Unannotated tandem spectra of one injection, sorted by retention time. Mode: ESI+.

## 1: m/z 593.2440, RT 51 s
162.0609	61
262.0990	53
339.2919	53
381.1641	51
408.1311	94
416.0083	71
418.0371	56
419.0006	51
425.1620	98
426.1617	140
426.4503	52
427.1562	131
441.0512	43
443.1347	84
443.1558	94
443.1794	181
444.1597	57
444.1746	95
461.1768	999
462.1826	409
463.1978	100
492.0413	63
492.0730	96
508.3506	44
510.0695	47
547.9521	83

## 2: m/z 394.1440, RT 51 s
83.0473	106
125.9657	54
136.0607	78
137.1305	63
166.0745	110
204.0177	41
237.0026	42
262.1299	999
263.1337	398
264.1108	43
265.0237	41
279.0075	47
303.0001	66
309.2023	40
311.1524	47
321.0146	146
321.0306	102
330.9911	77
355.0546	97
375.0255	58
377.0157	79
378.0612	59

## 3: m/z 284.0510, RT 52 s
110.0372	64
110.0627	52
124.0377	184
135.0294	218
151.0074	63
152.0578	999
153.0606	178
155.9730	114
162.0558	77
173.9902	51
179.0278	67
181.0745	107
184.9150	199
194.9810	115
197.0060	63
197.0391	127
211.0159	53
212.0494	89
214.0014	51
224.0388	59
227.0551	91
236.9937	50
239.0531	64
242.0515	137
243.0112	53
246.0250	63
247.0170	132
247.0318	144
247.0500	149
248.0132	323
249.0123	111
249.1046	53
265.0417	54
266.0257	113
266.0681	60
266.0837	90

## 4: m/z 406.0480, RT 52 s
136.0619	143
155.0294	449
162.0558	150
183.0220	579
197.0397	370
201.0297	348
224.0108	241
225.0349	241
240.0168	147
243.0417	378
246.0307	130
248.0101	131
276.1089	143
278.1320	231
298.0655	782
299.0706	292
300.0694	220
317.0232	160
318.0936	141
319.0352	204
321.0185	703
325.0905	156
326.0618	360
327.0502	175
335.0268	179
339.0199	170
343.0655	172
344.0653	999
344.0814	891
344.1063	138
345.0691	326
346.0413	148
349.0123	213
362.0768	254
390.0537	193
391.0576	212

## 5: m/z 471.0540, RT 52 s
204.0238	513
205.0245	45
222.0335	464
224.0125	672
225.0099	43
246.0350	225
247.0332	42
248.0126	89
264.0446	195
266.0232	473
308.0307	53
347.0604	352
348.0641	76
349.0374	76
349.0621	44
365.0702	344
367.0486	213
367.0753	58
383.0841	62
391.0496	154
409.0613	999
410.0644	231
411.0451	61

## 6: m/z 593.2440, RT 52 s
218.0323	58
342.0952	51
408.1305	126
409.1322	49
425.1602	93
426.1496	55
443.1681	70
461.1778	999
462.1760	172
492.0427	61
510.0471	77
557.1837	65
575.2092	48

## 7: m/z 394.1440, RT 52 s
83.0443	42
166.0744	271
167.0755	66
190.0286	65
226.0166	70
262.1277	999
262.2271	69
263.1374	93
264.0394	74
264.9907	95
277.8937	52
288.0488	45
293.0225	126
321.0262	65
322.1947	44
329.0309	40
340.9923	48
349.0485	52
355.2404	86
357.0257	82
377.0055	42
378.0564	40

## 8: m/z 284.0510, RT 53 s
110.0368	43
124.0362	117
135.0316	198
152.0552	999
153.0647	123
155.0387	43
162.0569	76
185.9897	53
197.0145	58
197.0399	133
199.9998	58
203.9944	44
224.0179	60
238.0177	61
246.0378	58
247.0385	307
248.0145	395
248.0444	47
249.0451	68
250.9980	69
264.9800	42
265.0424	132
266.0260	212
266.0662	134
269.9807	80

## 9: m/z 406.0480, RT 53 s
136.0746	156
139.0401	261
155.0282	142
157.0063	108
172.0199	116
197.0420	608
201.0401	189
222.0297	191
224.0123	130
225.0310	183
239.0089	120
244.0625	110
266.0266	110
289.0326	106
298.0669	590
298.9896	142
319.0393	146
321.0141	329
325.0779	173
326.0458	125
326.0671	318
335.0306	283
343.0903	241
344.0737	999
345.0092	104
345.0724	162
345.9509	170
346.0524	283
349.2042	118
362.0757	241
365.0779	132
371.0113	108
388.0545	156
389.0909	175
391.0403	152
391.0615	577

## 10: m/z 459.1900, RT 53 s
136.0410	79
142.9552	55
142.9823	62
162.0527	57
213.0325	65
223.0039	56
233.9879	56
236.9996	86
244.1046	64
244.1202	233
259.1031	76
263.1016	74
266.0141	141
266.0529	118
269.8836	58
284.0169	58
294.7337	56
318.9938	240
321.0241	136
326.0987	60
327.1252	55
328.1066	999
329.1016	243
341.2274	55
344.0278	76
345.1281	431
346.1201	199
346.2610	94
349.0193	92
358.9801	51
377.0016	308
377.0204	118
386.0945	58
421.0178	99
441.1867	166
443.1618	64

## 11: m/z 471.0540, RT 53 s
204.0236	465
205.0259	63
206.0002	56
222.0343	386
223.0362	47
224.0136	711
246.0333	215
248.0116	94
264.0446	134
266.0239	380
308.0343	80
347.0608	435
348.0648	75
349.0432	83
365.0703	342
366.0771	50
367.0497	233
391.0512	117
409.0605	999
410.0650	195
411.0630	42
427.0698	57

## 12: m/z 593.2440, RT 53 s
162.0591	88
164.0698	73
248.0883	48
268.0903	61
274.0338	44
408.1329	42
425.1604	82
426.1422	176
443.1668	295
461.1797	999
462.1806	291
462.4898	40
464.1081	54
492.0466	71
510.0576	42
532.0267	61
575.2207	74

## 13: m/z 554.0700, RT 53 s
152.0543	118
162.0520	250
178.9824	118
187.0327	222
249.0314	180
266.0367	121
272.0497	137
275.0140	170
281.0013	124
292.9769	134
312.9649	111
317.0190	193
321.0208	434
335.0362	199
345.0375	261
349.0034	389
367.0229	183
381.0288	137
391.0188	327
408.0668	257
409.0506	150
436.0300	191
436.0525	994
436.0859	123
464.0595	738
464.1803	147
465.0550	174
482.0586	251
492.0517	942
493.0571	237
494.0332	959
495.0332	340
496.0586	118
510.0606	999
513.0369	114
539.0561	121

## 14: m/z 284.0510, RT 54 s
124.0401	101
128.9608	66
135.0182	120
140.9250	174
152.0560	894
153.0455	60
153.0591	89
156.9475	84
166.0370	91
178.0737	73
194.0444	66
194.9757	60
205.9964	96
224.0053	58
224.0182	64
225.0515	56
236.9851	127
238.0578	99
238.0734	118
239.9625	89
240.9831	104
242.0525	120
246.0114	57
246.0291	298
247.0358	984
248.0177	999
248.0436	165
249.0185	91
250.9908	77
257.1083	143
265.0310	67
265.0511	614
266.0228	353
266.0587	165
266.9835	60
269.0106	73

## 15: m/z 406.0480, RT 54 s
136.0613	144
139.0341	112
140.0370	85
155.0299	107
162.0562	100
165.0017	88
183.0184	163
184.9648	105
201.0291	211
236.9829	99
243.0481	304
272.0457	151
273.9952	131
276.0407	124
298.0634	494
299.0728	127
316.0883	108
321.0166	243
325.0757	202
326.0672	165
335.0341	226
343.0844	134
344.0626	526
344.0784	431
344.2054	87
345.0719	139
347.0846	89
349.0054	155
363.0378	92
363.0646	104
365.0093	126
373.0144	117
373.0437	156
390.0865	157
390.7245	175
391.0468	999

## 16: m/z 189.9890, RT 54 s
102.9458	149
109.9429	284
110.9552	190
111.9573	149
117.0354	273
117.0572	125
119.0866	220
122.0525	125
126.9487	559
130.9896	452
131.9514	137
132.0500	250
134.9924	149
138.9106	131
145.0154	321
145.0404	226
146.0570	913
146.9738	414
147.0095	208
148.0806	161
149.0192	220
150.0542	214
151.0252	386
152.0012	166
152.0575	934
155.0826	125
159.0339	475
159.0677	178
162.0484	125
167.0332	208
171.0249	160
172.0362	208
173.0219	149
174.0516	999
174.9744	137
188.0331	369

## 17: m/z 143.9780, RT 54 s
78.9996	76
89.0380	289
102.0132	114
116.0503	999
117.0559	165
118.0637	92
119.0415	41

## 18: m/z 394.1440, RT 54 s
127.0800	94
154.9879	69
155.0308	146
166.0671	206
166.0753	318
167.0745	124
199.0087	89
220.9995	59
234.0980	59
235.9666	67
261.9980	67
262.1300	999
263.1346	128
264.1468	83
265.1082	62
275.9913	175
277.9703	229
291.9871	78
292.9853	153
301.0383	64
303.0465	69
316.0334	67
316.0717	122
321.0165	80
331.0817	61
333.0229	61
337.9292	67
349.0005	75
349.0546	140
354.1777	92
356.0378	209
358.0537	59
377.0216	165
378.0399	94
378.0555	135
379.0645	95

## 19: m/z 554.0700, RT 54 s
208.0242	264
208.9912	222
305.0322	173
307.0303	183
321.0187	285
335.0366	345
348.9843	235
349.0152	277
349.0416	172
351.0264	492
363.0183	238
371.9684	225
375.9897	189
391.0298	277
391.4575	209
392.0324	211
393.0977	254
408.0333	209
408.0746	238
409.9888	300
420.0666	212
436.0525	679
438.0370	173
464.0480	210
464.0721	371
469.9931	248
472.0660	179
476.0636	336
492.0510	999
494.0195	308
494.0431	198
494.0684	188
510.0636	932
511.0822	199
512.0352	208
538.0398	350

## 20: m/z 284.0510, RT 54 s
122.9893	62
123.9466	47
135.0289	71
152.0565	999
153.0523	44
176.0308	53
193.0312	44
194.1415	43
208.0069	52
224.0159	122
224.9430	58
226.0485	46
244.9610	61
246.0299	181
247.0370	617
248.0140	813
248.0428	57
248.0552	53
249.0202	65
257.9791	44
264.9753	54
265.0501	492
266.0242	436
266.0560	269
266.1488	65
267.0547	44
268.9803	74
269.0006	56

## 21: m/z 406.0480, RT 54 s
139.0312	157
155.0286	228
169.0097	114
197.0430	425
198.9845	132
225.0299	297
243.0421	377
248.0133	154
255.0447	165
272.9902	114
274.9829	209
275.9511	124
275.9780	173
298.0695	243
299.0672	129
305.0266	119
316.0703	122
325.0716	142
327.9818	151
335.0277	122
343.0881	126
344.0682	608
344.0910	323
345.0717	242
347.0513	285
347.0685	114
349.0148	150
362.0582	138
362.0780	130
363.0627	275
365.0135	100
365.0774	99
366.0665	173
373.0404	161
391.0503	999
392.0525	242

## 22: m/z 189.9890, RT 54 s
106.0357	322
110.9543	263
115.0526	90
118.0641	95
126.9448	119
128.9686	101
129.0122	149
130.9870	146
130.9977	560
131.9550	90
144.0411	107
144.9780	215
145.0091	999
146.0504	219
146.0605	903
146.9773	227
148.0179	167
148.9883	489
149.0135	215
149.9995	107
152.0319	155
152.0550	95
155.0312	167
156.0241	143
159.0620	125
161.0449	90
163.9831	95
164.0723	113
165.9895	95
166.0927	143
170.9361	90
171.0183	191
172.0132	275
172.1012	489
173.0465	93
174.0580	639

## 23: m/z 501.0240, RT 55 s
232.9768	207
233.9745	54
233.9857	142
235.9612	55
237.9631	105
276.9659	438
277.9744	999
278.9689	87
278.9836	91
279.9712	44
294.9753	76
351.0069	66
352.9854	120
378.9985	142
380.9819	149
441.0017	130

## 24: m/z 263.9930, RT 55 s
136.0619	999
162.0550	52
181.0298	62
196.0176	46
204.0231	636
205.0255	121
206.0013	258
207.0054	49
222.0336	348
223.0380	74
224.0128	744
224.0502	115
232.0214	132
246.0327	166
248.0119	141
250.0296	151

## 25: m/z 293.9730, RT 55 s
102.9927	84
130.9927	94
135.0245	58
145.0031	57
159.0235	131
162.0513	71
190.0134	149
205.0227	51
206.0385	219
211.9998	52
220.0205	50
222.0388	50
224.0101	119
232.0184	230
233.0201	48
233.9787	89
233.9988	866
235.0033	85
236.0040	55
237.0396	96
246.0267	95
247.0344	55
248.0141	999
249.0052	75
249.0186	106
250.0273	248
252.0100	775
253.0111	47
253.0303	130
254.0103	80
254.9999	62
258.0374	75
265.0360	258
266.0196	250
277.9721	62
278.0233	134

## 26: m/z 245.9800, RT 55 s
90.9538	179
97.9835	72
98.0572	87
98.9506	79
102.9949	87
114.9527	96
116.9396	127
124.0410	103
128.9630	76
131.9755	154
132.0443	122
133.0534	65
137.0201	146
138.0541	70
144.9173	230
146.9798	81
148.0425	81
160.9780	87
161.9581	60
163.9660	62
166.9009	62
166.9773	84
167.0840	76
187.0524	152
203.0340	95
204.0220	999
205.0239	248
206.0433	211
206.0874	62
207.0175	106
207.0320	75
207.9292	68
208.0213	96
208.9670	116
229.0546	76
232.0173	388

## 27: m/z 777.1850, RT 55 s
321.0199	123
349.0134	164
350.0185	47
389.9615	53
391.0200	43
420.0728	43
436.0629	131
437.0593	44
444.9087	41
464.0591	235
476.0479	40
476.0661	45
492.0516	999
493.0551	149
494.0270	123
495.0742	56
496.0482	85
509.0067	50
510.0594	872
511.0570	166
512.0422	81
538.0482	183
539.0594	66
554.0215	65
554.0518	137
555.0369	51
555.0650	77

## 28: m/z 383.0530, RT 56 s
159.0236	132
204.0278	147
222.0334	87
224.0137	253
246.0341	421
247.0417	42
248.0109	113
250.0275	85
264.0435	93
266.0270	179
292.0331	45
304.0442	45
347.0609	999
348.0655	141
349.0178	63
349.0414	241
350.0443	54
365.0721	726
366.0772	159
367.0527	144

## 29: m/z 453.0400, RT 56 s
180.0869	86
188.0289	77
204.0223	164
232.0236	399
233.9947	215
246.0306	84
248.0078	85
248.0204	150
250.0320	873
252.0092	999
253.0120	94
266.0291	232
288.0796	90
292.0426	86
294.0184	443
302.0884	149
308.0447	101
321.0155	137
347.0595	655
348.0635	206
349.0301	113
349.0488	101
358.0623	77
363.0606	84
365.0738	370
367.0512	372
368.0562	98
391.0537	187
392.0452	106
392.0602	82
393.0691	72
409.0640	911
410.0616	326
427.0631	73
435.2504	74
439.0211	102

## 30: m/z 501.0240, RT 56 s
232.9766	261
233.9837	138
235.9639	65
237.9637	79
275.9960	111
276.9669	443
277.9750	999
278.9758	194
294.9747	73
351.0016	68
352.9838	106
379.0017	97
380.0037	50
380.9791	118
441.0052	96

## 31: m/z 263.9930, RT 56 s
136.0625	999
162.0535	49
178.0095	51
181.0278	80
188.0248	46
190.0376	57
204.0234	650
205.0311	96
206.0012	417
222.0337	403
223.0344	43
224.0135	936
225.0162	127
226.0258	45
232.0172	250
240.0440	63
246.0330	139
248.0165	88
250.0299	277

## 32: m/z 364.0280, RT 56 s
153.9726	177
156.0267	152
173.9608	163
188.0264	137
188.9898	170
192.0594	422
205.0097	192
221.0557	181
223.0164	196
230.9436	173
232.9846	307
245.9823	133
246.0343	518
247.9903	163
248.0164	999
250.0316	263
261.9850	288
276.0325	136
277.0321	204
279.9626	159
292.0424	141
293.0837	133
299.0659	130
306.9950	141
311.9726	178
318.9994	152
321.0193	951
324.9968	163
345.0618	157
345.0809	657
345.1691	200
347.0671	803
348.0481	186
348.0667	332
349.0172	215
349.0543	414

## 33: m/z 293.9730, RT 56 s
102.9981	40
130.9938	98
145.0073	74
159.0235	130
190.0052	47
206.0407	166
220.0157	46
222.0420	75
224.0192	151
232.0176	208
233.9967	543
234.9947	54
237.0366	81
238.0280	49
248.0154	999
248.9852	51
249.0207	115
250.0292	199
251.0237	43
252.0079	379
253.0159	194
255.0426	57
256.2712	44
258.0366	93
265.0334	305
266.0287	246
278.0241	245

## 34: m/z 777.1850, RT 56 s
204.0223	44
289.0045	77
292.9936	49
335.0301	41
349.0199	113
391.0225	74
409.0499	50
436.0695	55
454.0772	49
464.0507	211
482.0705	70
492.0492	999
492.0872	71
493.0423	100
493.0643	148
494.0261	87
494.0598	121
510.0409	200
510.0620	746
511.0635	235
512.0453	81
523.0082	45
538.0613	169
539.0610	57
548.4138	63
554.0340	62
554.0511	108
554.9565	120
555.0516	100
556.0623	43

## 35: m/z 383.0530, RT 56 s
159.0231	96
204.0210	247
222.0337	97
224.0138	429
246.0316	210
247.0354	43
248.0135	103
250.0310	49
264.0461	72
266.0225	261
304.0408	54
347.0601	999
348.0629	140
349.0425	333
365.0712	620
366.0401	47
366.0749	98
367.0505	141

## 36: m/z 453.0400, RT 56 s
157.0058	50
188.0363	195
188.9830	66
224.0126	56
232.0170	217
232.9893	78
233.9911	120
246.0262	256
246.0379	58
248.0146	100
250.0191	101
250.0355	518
252.0096	999
264.0461	109
269.0414	77
279.9772	58
292.0465	90
294.0239	228
311.9791	78
319.1979	56
347.0612	554
348.0664	53
349.0459	155
365.0734	344
366.0662	52
366.0842	50
367.0531	270
368.0613	51
373.0524	59
391.0504	253
393.0103	80
409.0605	888
410.0555	160
410.0773	55
435.0336	92
436.0496	67

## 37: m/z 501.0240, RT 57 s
232.9760	191
233.9825	163
235.9653	81
237.9634	81
275.9959	77
276.9658	345
277.9737	999
278.9698	65
278.9814	98
279.9747	53
294.9734	62
351.0039	48
352.9875	116
353.9893	40
379.0027	132
380.0023	52
380.9670	42
380.9864	63
441.0014	99

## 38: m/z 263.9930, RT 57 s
136.0620	909
162.0462	48
162.0588	77
181.0280	71
188.0290	50
190.0353	47
200.0011	40
204.0232	799
205.0286	50
206.0043	286
222.0330	344
224.0138	999
225.0167	145
232.0197	326
246.0294	111
248.0135	168
250.0261	239
250.0405	50

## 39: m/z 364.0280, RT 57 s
81.0348	91
140.9869	101
187.8794	91
204.0217	214
217.8774	114
217.9910	342
228.9937	309
232.9744	242
233.9732	95
235.9631	374
236.1206	119
237.9646	88
243.9887	95
246.0245	294
248.0087	114
248.0231	130
265.0298	95
276.0484	227
276.9647	132
277.9737	106
284.8755	99
299.0614	123
303.9503	110
312.0508	119
320.0697	91
321.0080	207
321.0274	307
322.0228	179
325.9956	78
326.9710	88
331.9494	117
345.0232	82
347.0645	999
348.0535	160
349.0166	117
349.0465	296

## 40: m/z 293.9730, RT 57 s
130.9855	53
145.0095	63
159.0194	130
185.0376	90
188.0244	133
190.0101	156
203.0103	141
206.0385	136
222.0299	60
224.0163	245
232.0163	461
233.9990	561
234.0227	122
234.1481	50
237.0230	63
237.0368	107
238.0211	97
245.0523	53
247.0426	52
248.0140	999
249.0082	46
249.0226	108
250.0122	118
250.0297	206
251.0315	61
252.0076	755
253.0108	51
253.0302	53
254.0155	44
258.0344	134
265.0312	186
266.0311	101
276.0493	56
277.0352	88
278.0206	179
280.0009	81

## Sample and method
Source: Lecanicillium psalliotae
Instrument: Xevo TQ MS
Strain: H35
Medium: brown rice
Project: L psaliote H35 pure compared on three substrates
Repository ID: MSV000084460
